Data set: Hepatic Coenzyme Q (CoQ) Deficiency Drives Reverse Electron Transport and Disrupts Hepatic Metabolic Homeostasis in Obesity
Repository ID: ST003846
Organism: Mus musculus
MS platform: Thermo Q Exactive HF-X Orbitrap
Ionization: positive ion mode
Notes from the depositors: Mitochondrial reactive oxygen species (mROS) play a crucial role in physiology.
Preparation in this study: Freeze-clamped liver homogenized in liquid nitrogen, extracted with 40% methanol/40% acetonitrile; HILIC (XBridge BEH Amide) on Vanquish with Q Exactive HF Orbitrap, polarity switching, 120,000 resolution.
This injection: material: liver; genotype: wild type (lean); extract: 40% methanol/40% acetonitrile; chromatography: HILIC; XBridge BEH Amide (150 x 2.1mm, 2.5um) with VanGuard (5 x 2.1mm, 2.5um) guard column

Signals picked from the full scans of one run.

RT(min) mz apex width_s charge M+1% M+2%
6.99 188.007 5.2e5 56 1 6 -
6.99 87.045 4.7e5 7 - - -
6.99 302.087 3.2e5 11 1 14 -
6.99 86.061 2.5e5 8 - - -
7.04 220.106 5.5e5 10 - - -
7.06 283.084 2.2e6 8 1 8 4
7.06 244.075 8.8e5 8 1 10 4
7.06 261.102 8.3e5 8 1 9 4
7.06 299.058 6.3e5 8 1 8 6
7.06 236.080 2.4e5 10 1 11 8
7.08 302.160 7.6e5 7 1 15 -
7.08 88.076 5.0e5 53 - - -
7.11 114.092 2.7e6 425 - - -
7.13 120.066 1.0e6 15 1 5 -
7.13 175.083 2.5e5 7 - - -
7.17 146.118 1.5e7 8 1 8 -
7.28 84.045 4.4e6 11 - - -
7.28 152.032 2.5e6 10 1 6 1
7.28 131.053 1.9e6 11 1 2 -
7.28 359.092 5.9e5 10 - - -
7.28 527.143 4.7e5 9 1 14 -
7.28 337.110 3.7e5 10 1 12 -
7.28 226.050 2.7e5 12 1 11 -
7.30 130.050 3.5e7 11 1 0 1
7.30 147.077 3.4e7 12 1 0 1
7.30 169.059 1.2e7 10 1 5 1
7.30 151.048 2.9e6 10 1 5 -
7.30 148.080 2.0e6 11 1 2 -
7.30 191.040 1.8e6 11 1 6 -
7.30 185.033 1.1e6 10 1 5 7
7.30 315.128 4.2e5 9 - - -
7.32 101.072 4.6e5 11 1 5 -
7.32 131.962 4.3e5 34 - - -
7.32 167.022 3.1e5 10 - - -
7.34 144.982 1.8e7 34 1 4 -
7.34 103.956 3.8e6 31 1 2 48
7.34 148.074 2.7e5 11 - - -
7.37 237.911 2.6e5 34 - - -
7.39 296.066 2.4e6 15 1 7 6
7.39 448.143 9.6e5 7 1 13 -
7.43 280.092 1.7e7 13 1 9 1
7.43 705.247 2.4e5 6 1 25 -
7.45 537.195 1.4e7 10 1 17 3
7.45 553.169 6.6e5 10 1 17 6
7.45 221.019 5.6e5 13 - - -
7.45 537.697 3.0e5 8 - - -
7.45 320.032 2.7e5 9 - - -
7.47 258.110 1.2e8 9 1 9 1
7.47 160.133 8.5e6 9 1 9 -
7.47 104.108 8.5e6 10 1 5 -
7.47 304.176 5.5e6 10 1 14 1
7.47 515.213 3.4e6 6 1 17 3
7.47 794.298 2.4e6 6 1 27 6
7.47 184.074 5.1e5 9 - - -
7.47 259.108 4.7e5 9 - - -
7.47 665.747 4.3e5 6 2 46 -
7.47 356.078 4.2e5 8 1 9 -
7.47 125.000 2.7e5 7 - - -
7.54 189.124 5.5e5 8 1 9 -
7.63 198.124 5.9e5 7 1 10 -
7.65 186.009 9.4e5 81 - - -
7.65 106.050 6.9e5 12 1 3 -
7.65 88.076 4.7e5 35 - - -
7.70 276.144 2.8e5 8 1 14 -
7.76 216.063 6.1e6 8 1 6 1
7.76 198.053 2.2e6 8 1 5 1
7.76 260.027 6.5e5 9 1 6 -
7.76 495.148 2.8e5 8 1 17 -
7.76 195.003 2.5e5 7 - - -
7.79 238.045 2.4e6 7 1 6 1
7.81 212.053 5.8e5 11 1 7 -
7.81 190.071 3.6e5 11 1 9 -
7.83 385.129 1.7e6 9 1 14 4
7.90 248.113 3.9e6 8 1 10 1
7.92 203.053 1.4e6 8 1 6 -
7.92 334.186 8.1e5 9 1 15 -
7.99 188.007 3.9e5 81 - - -
8.01 332.170 5.4e5 11 1 15 -
8.04 198.085 8.6e5 11 1 6 -
8.06 176.103 8.6e5 11 1 6 -
8.06 159.077 8.3e5 11 1 6 -
8.10 288.144 3.6e5 8 1 13 -
8.15 290.160 6.3e6 8 1 14 1
8.22 128.954 9.2e5 26 - - -
8.26 262.129 1.5e6 5 1 11 -
8.29 276.145 1.1e7 5 1 13 -
8.29 214.007 2.9e5 8 - - -
8.29 361.060 2.9e5 5 - - -
8.31 148.061 1.4e7 7 1 6 1
8.31 130.050 5.8e6 7 1 5 -
8.31 84.045 1.8e6 7 1 4 -
8.31 176.067 1.2e6 5 1 6 -
8.31 192.025 9.3e5 7 1 5 -
8.31 102.056 8.5e5 7 - - -
8.31 227.034 3.5e5 7 - - -
8.31 170.043 3.0e5 5 - - -
8.31 131.962 2.6e5 46 - - -
8.35 89.060 6.6e5 627 - - -
8.35 334.186 6.1e5 7 1 14 -
8.35 290.135 5.8e5 6 1 12 -
8.37 173.079 2.2e6 79 - - -
8.37 104.993 3.8e5 84 - - -
8.44 222.080 5.0e5 5 - - -
8.50 306.155 3.8e6 5 1 14 -
8.50 128.954 9.5e5 33 1 2 -
8.50 170.093 5.3e5 12 1 7 -
8.50 262.982 2.9e5 34 1 6 -
8.57 162.076 3.5e5 5 - - -
8.59 261.145 1.3e7 5 1 12 1
8.59 98.976 8.7e5 59 - - -
8.59 200.023 7.2e5 52 - - -
8.59 180.979 5.6e5 51 - - -
8.64 350.181 6.8e5 7 1 15 -
8.64 134.045 4.1e5 12 1 5 -
8.64 123.965 4.1e5 69 - - -
8.81 158.013 1.0e6 74 1 4 -
8.83 560.080 2.6e5 5 - - -
8.87 439.143 4.3e5 5 - - -
8.87 229.119 2.9e5 6 - - -
8.87 137.108 2.5e5 143 - - -
8.89 348.071 1.6e7 10 1 11 1
8.89 370.053 1.3e6 7 1 11 -
8.89 205.082 6.2e5 5 1 8 -
8.89 392.035 3.9e5 7 1 10 -
8.89 349.068 2.7e5 10 - - -
8.98 173.021 1.1e7 7 1 3 1
8.98 195.003 3.0e6 7 1 3 -
8.98 426.048 1.3e6 5 1 9 3
8.98 156.077 1.0e6 5 - - -
8.98 345.035 6.3e5 4 - - -
8.98 136.062 6.2e5 12 - - -
8.98 404.175 5.4e5 10 1 19 5
8.98 216.985 3.8e5 8 - - -
8.98 251.995 3.3e5 7 - - -
8.98 367.017 2.9e5 4 - - -
9.00 306.130 1.6e6 5 1 12 -
9.00 130.050 7.6e5 18 1 5 -
9.00 147.077 6.7e5 15 - - -
9.00 225.208 3.8e5 404 - - -
9.02 122.082 8.3e5 72 - - -
9.02 88.076 6.4e5 119 - - -
9.02 74.097 2.5e5 208 - - -
9.06 345.084 3.4e5 10 1 8 -
9.08 664.117 1.1e7 5 1 24 5
9.08 123.056 3.0e6 6 1 5 -
9.08 332.562 2.2e6 5 2 23 -
9.08 306.076 2.2e6 6 1 11 4
9.08 177.033 1.5e6 6 1 6 4
9.08 686.099 6.7e5 5 1 24 -
9.08 374.130 3.7e5 5 - - -
9.08 542.069 3.7e5 5 1 20 -
9.08 200.069 3.6e5 5 - - -
9.08 379.085 3.0e5 6 - - -
9.08 258.110 2.5e5 14 - - -
9.08 420.163 2.4e5 6 - - -
9.11 608.089 3.3e6 5 1 17 5
9.11 333.141 3.2e6 5 1 13 -
9.11 276.119 1.6e6 5 - - -
9.11 204.087 7.9e5 6 - - -
9.11 630.071 4.7e5 6 1 19 -
9.11 138.055 4.0e5 5 - - -
9.11 186.076 2.6e5 6 - - -
9.11 625.116 2.5e5 5 - - -
9.15 335.074 2.6e5 4 - - -
9.19 325.043 5.1e6 7 1 9 2
9.19 97.029 8.9e5 7 - - -
9.19 213.016 5.6e5 7 - - -
9.22 347.025 8.7e5 7 1 9 -
9.22 170.058 5.9e5 7 - - -
9.22 369.007 2.7e5 5 - - -
9.22 168.123 2.4e5 565 - - -
9.24 100.113 3.9e5 143 - - -
9.26 489.115 8.5e5 5 1 16 -
9.26 212.043 4.6e5 5 - - -
9.28 128.954 4.1e5 16 - - -
9.31 349.055 1.1e6 5 1 9 -
9.31 137.046 8.9e5 7 1 6 -
9.31 371.037 2.9e5 5 - - -
9.33 151.097 1.6e6 621 - - -
9.35 405.010 1.3e6 8 1 9 -
9.35 584.089 1.0e6 8 1 18 4
9.35 447.068 5.9e5 6 - - -
9.35 324.059 3.8e5 5 - - -
9.35 589.045 3.4e5 8 1 18 -
9.35 567.063 2.9e5 8 1 20 -
9.35 422.036 2.4e5 8 - - -
9.41 130.050 4.9e5 11 1 4 -
9.46 142.948 3.7e5 18 - - -
9.50 109.029 4.1e5 7 1 6 -
9.53 283.019 2.4e5 8 - - -
9.57 142.027 1.3e6 7 - - -
9.57 164.009 3.7e5 7 - - -
9.57 324.059 3.3e5 7 1 9 -
9.64 194.058 6.7e5 10 1 5 -
9.71 364.065 1.0e6 7 1 11 -
9.73 219.006 1.0e6 7 1 7 -
9.73 237.016 4.9e5 7 1 8 -
9.73 273.037 4.4e5 7 1 7 -
9.73 313.030 3.2e5 7 - - -
9.75 243.027 6.8e5 7 1 6 -
9.78 457.169 6.7e5 10 1 19 8
9.78 261.037 4.0e5 8 1 7 21
9.78 283.019 2.6e5 7 - - -
9.80 229.088 1.0e6 10 - - -
9.80 239.002 3.4e5 12 - - -
9.85 260.049 4.2e5 9 2 17 -
9.85 519.091 2.8e5 11 1 21 49
9.87 428.037 1.6e6 11 1 11 2
9.89 674.074 4.2e6 9 1 23 48
9.89 613.160 1.1e6 8 1 22 8
9.89 696.056 5.2e5 11 1 21 49
9.89 254.071 4.3e5 50 1 11 43
9.89 210.089 3.6e5 9 1 8 -
9.92 121.967 2.2e6 44 1 2 50
9.92 131.962 9.2e5 27 1 4 48
9.94 144.982 3.5e7 12 1 4 49
9.94 103.956 8.2e6 27 1 2 49
9.94 186.009 1.4e6 151 1 7 44
9.94 145.979 2.5e5 27 - - -
9.94 74.097 2.4e5 105 - - -
9.98 233.915 1.4e6 151 - - -
9.98 669.080 3.1e5 21 - - -
10.00 262.051 3.9e6 12 - - -
10.00 286.087 5.1e5 12 1 9 -
10.00 237.911 2.6e5 71 - - -
10.02 184.074 5.4e7 12 1 6 1
10.02 206.056 4.0e6 13 1 5 1
10.02 367.140 9.8e5 9 1 11 -
10.02 222.029 3.2e5 15 1 5 -
10.02 284.033 2.8e5 15 1 7 -
10.02 389.121 2.7e5 6 1 13 -
10.09 127.039 1.2e6 7 1 7 -
10.09 243.027 9.5e5 7 1 5 -
10.09 225.016 9.3e5 8 1 6 -
10.09 261.037 9.2e5 8 - - -
10.09 283.019 7.0e5 8 1 7 -
10.09 98.985 5.4e5 8 - - -
10.09 207.006 4.4e5 8 1 8 -
10.09 278.064 3.6e5 7 - - -
10.12 235.913 1.3e6 155 - - -
10.12 88.076 6.0e5 104 - - -
10.41 233.150 5.7e5 7 1 9 -
10.96 128.954 9.1e5 262 - - -
11.10 399.145 1.4e6 26 1 16 4
11.20 173.079 1.0e6 175 1 6 -
12.25 203.150 7.2e5 34 - - -
12.57 242.642 8.6e5 10 2 21 -
12.78 116.071 3.5e6 19 1 5 -
12.78 133.097 2.9e6 17 1 6 1
12.78 115.087 1.4e6 19 1 5 -
12.85 156.077 3.3e6 132 1 7 1
12.85 110.072 6.7e5 140 1 5 -
12.88 114.092 3.4e6 326 - - -
12.88 88.076 6.8e5 156 - - -
13.05 175.119 4.1e6 19 1 7 -
13.12 74.097 2.7e5 145 - - -
13.21 246.181 1.2e7 12 1 12 -
13.21 123.595 2.8e5 12 - - -
13.55 161.129 8.3e5 11 1 8 -
13.55 144.102 3.3e5 11 1 6 -
13.76 130.086 3.3e6 23 1 6 -
13.76 84.081 7.2e5 22 1 6 -
13.79 147.113 4.8e6 23 1 6 -
13.79 169.095 3.9e5 27 1 6 -
13.79 129.102 3.3e5 33 - - -
13.99 191.139 4.8e5 25 - - -
14.01 292.202 7.3e5 37 - - -
15.26 97.992 4.3e5 189 - - -
15.33 189.160 2.4e6 36 1 9 -
15.40 180.979 4.9e5 55 1 5 -
15.42 181.029 3.6e6 87 1 6 1
15.42 98.976 2.1e6 28 1 2 1
15.45 140.002 1.0e7 56 1 4 1
15.45 158.013 2.1e6 103 1 4 1
15.45 218.034 2.5e5 23 - - -
15.51 200.023 1.8e6 21 1 6 1
15.51 122.082 1.0e6 413 - - -
15.51 121.966 7.7e5 94 - - -
15.51 158.997 4.2e5 18 - - -
15.51 177.007 3.2e5 20 1 4 -
15.56 161.129 1.6e6 15 1 6 -
15.56 130.087 4.0e5 19 1 6 -
15.93 115.095 3.1e5 489 - - -
15.98 281.049 4.2e5 151 1 7 -
16.12 149.023 8.6e5 284 - - -
16.24 123.056 2.4e5 103 - - -
16.51 239.002 1.7e6 148 1 3 6
16.60 252.163 5.5e5 10 2 21 -
16.66 114.092 4.4e6 156 - - -
16.66 88.076 8.8e5 156 - - -
16.66 74.097 3.1e5 170 - - -
16.87 97.992 3.6e5 14 - - -
16.98 146.980 1.8e6 7 - - -
17.08 140.002 4.6e6 49 - - -
17.10 97.992 3.3e5 85 - - -
17.37 158.013 1.2e6 52 - - -
17.56 74.097 3.1e5 64 - - -
17.56 123.056 2.5e5 60 - - -
17.66 114.092 4.6e6 126 - - -
17.66 100.113 5.0e5 548 1 7 -
17.68 205.086 3.3e5 217 1 13 -
17.70 151.097 1.3e6 92 - - -
17.70 122.082 8.7e5 75 - - -
17.75 88.076 8.6e5 95 1 5 -
17.80 371.316 2.6e5 13 1 24 -
17.98 137.108 3.3e5 581 - - -
18.84 186.009 1.0e6 99 1 7 44
18.84 254.072 2.8e5 107 - - -
18.87 237.912 2.7e5 75 - - -
18.93 274.942 3.6e5 68 - - -
18.96 144.982 6.9e6 127 - - -
18.98 146.981 3.2e6 141 - - -
18.98 235.914 1.2e6 79 - - -
19.03 121.967 6.3e5 145 - - -
19.06 233.915 1.4e6 78 1 8 -
19.08 276.940 3.1e5 71 - - -
19.17 179.036 2.6e5 40 - - -
19.35 173.079 1.7e6 164 - - -
19.51 130.159 4.1e5 45 1 10 -
20.25 178.123 1.3e6 21 1 12 -
21.43 129.103 3.7e5 12 1 6 -
21.50 74.097 2.8e5 52 - - -
21.64 198.989 2.5e5 36 - - -
21.71 297.202 5.6e5 25 1 12 -
21.71 267.968 4.5e5 18 1 5 95
21.71 253.176 2.7e5 43 1 11 -
21.73 179.036 3.2e6 20 1 4 43
21.78 198.989 2.8e5 10 - - -
